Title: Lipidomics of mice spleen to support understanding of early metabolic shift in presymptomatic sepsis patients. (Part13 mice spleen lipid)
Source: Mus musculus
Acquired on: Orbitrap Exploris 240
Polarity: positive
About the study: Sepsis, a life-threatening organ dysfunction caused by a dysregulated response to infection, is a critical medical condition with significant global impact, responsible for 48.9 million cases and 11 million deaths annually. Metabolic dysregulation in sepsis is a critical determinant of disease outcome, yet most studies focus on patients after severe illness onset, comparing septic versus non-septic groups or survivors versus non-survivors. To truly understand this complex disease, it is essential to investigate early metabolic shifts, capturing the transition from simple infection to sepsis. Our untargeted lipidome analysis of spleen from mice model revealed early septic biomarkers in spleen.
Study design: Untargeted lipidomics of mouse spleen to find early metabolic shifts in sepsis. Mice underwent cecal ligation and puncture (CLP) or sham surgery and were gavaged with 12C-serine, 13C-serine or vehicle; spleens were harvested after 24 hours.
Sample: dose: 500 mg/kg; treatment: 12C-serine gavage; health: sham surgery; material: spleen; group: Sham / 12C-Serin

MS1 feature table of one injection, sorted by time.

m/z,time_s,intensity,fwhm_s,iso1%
203.086,430,2.0e6,5,-
445.120,430,1.7e6,5,38
786.311,431,5.2e6,8,70
429.089,431,3.1e6,5,32
355.070,431,2.5e6,7,31
838.200,431,1.8e6,12,69
758.277,431,1.6e6,7,64
651.146,431,8.0e5,7,-
749.216,431,8.0e5,5,-
519.138,431,6.1e5,8,-
652.148,431,6.0e5,8,-
729.236,431,5.5e5,8,-
751.212,431,5.1e5,7,-
653.146,431,4.2e5,4,-
864.232,432,1.2e6,7,74
816.264,432,1.1e6,8,-
299.062,432,1.2e6,9,-
684.204,432,7.0e5,9,-
766.573,432,5.2e5,8,-
285.010,432,4.0e5,9,-
893.258,433,8.0e5,7,62
941.233,433,7.4e5,5,-
836.199,434,3.2e6,12,68
910.218,434,1.5e6,8,-
968.261,434,1.4e6,7,87
892.260,434,8.4e5,8,-
866.227,434,7.0e5,9,64
794.244,434,6.8e5,8,-
820.170,434,5.2e5,14,-
966.280,434,4.5e5,5,77
912.210,434,1.5e6,7,79
764.202,434,1.3e6,7,-
818.280,434,1.1e6,30,73
817.266,434,9.5e5,6,-
454.462,434,5.0e5,6,31
738.509,434,4.6e5,5,49
954.243,434,4.6e5,4,-
942.228,435,5.2e5,5,-
909.545,436,2.3e6,8,46
911.219,436,1.3e6,8,-
932.624,436,8.0e5,3,-
940.231,436,7.9e5,6,-
880.287,436,5.5e5,8,-
915.198,436,5.3e5,5,-
931.529,436,5.0e5,6,-
887.564,436,5.6e6,6,51
627.535,436,3.4e6,7,44
925.514,436,1.4e6,6,52
832.294,437,3.7e5,21,-
821.168,437,3.7e5,9,-
1000.267,438,1.6e6,9,91
629.195,438,7.8e5,65,-
742.577,438,5.7e5,6,44
892.302,438,5.5e5,14,72
371.240,438,5.1e5,12,-
224.128,438,9.3e5,105,17
1075.286,438,6.6e5,7,-
1074.290,438,6.0e5,8,-
840.626,438,4.8e5,9,-
754.535,439,1.5e6,10,-
866.524,439,1.3e6,9,-
762.530,439,7.8e5,13,53
1076.286,439,7.4e5,7,53
858.599,439,2.2e6,8,49
872.538,439,7.1e5,7,47
793.557,439,4.8e5,5,122
820.525,440,4.6e6,7,54
862.288,440,2.7e6,7,84
841.625,440,5.2e5,9,-
855.660,440,4.1e5,8,81
801.545,441,7.7e5,7,89
930.609,441,7.4e5,10,69
755.537,441,7.2e5,17,-
410.762,441,7.1e5,7,-
805.049,441,7.0e5,7,-
786.504,441,6.8e5,8,57
867.522,441,4.9e5,9,47
770.511,441,3.9e5,14,-
934.512,441,3.8e5,9,56
780.550,441,6.5e5,9,-
938.533,441,6.3e5,5,-
889.525,441,4.4e5,7,-
552.499,442,4.2e5,11,48
966.529,442,3.8e5,8,-
748.527,443,1.9e6,9,-
768.591,443,1.0e6,9,47
722.513,444,5.0e5,9,-
989.219,444,3.8e5,6,-
986.217,445,7.3e5,10,-
749.532,445,1.0e6,10,29
540.535,447,1.8e6,6,42
680.481,447,4.3e5,6,-
984.237,447,3.7e5,11,-
659.528,448,8.1e5,7,40
788.233,449,1.5e6,8,-
819.266,450,2.9e6,8,59
861.183,450,1.9e6,8,37
789.233,450,1.3e6,7,71
705.591,451,3.8e6,8,47
878.160,451,9.5e5,7,-
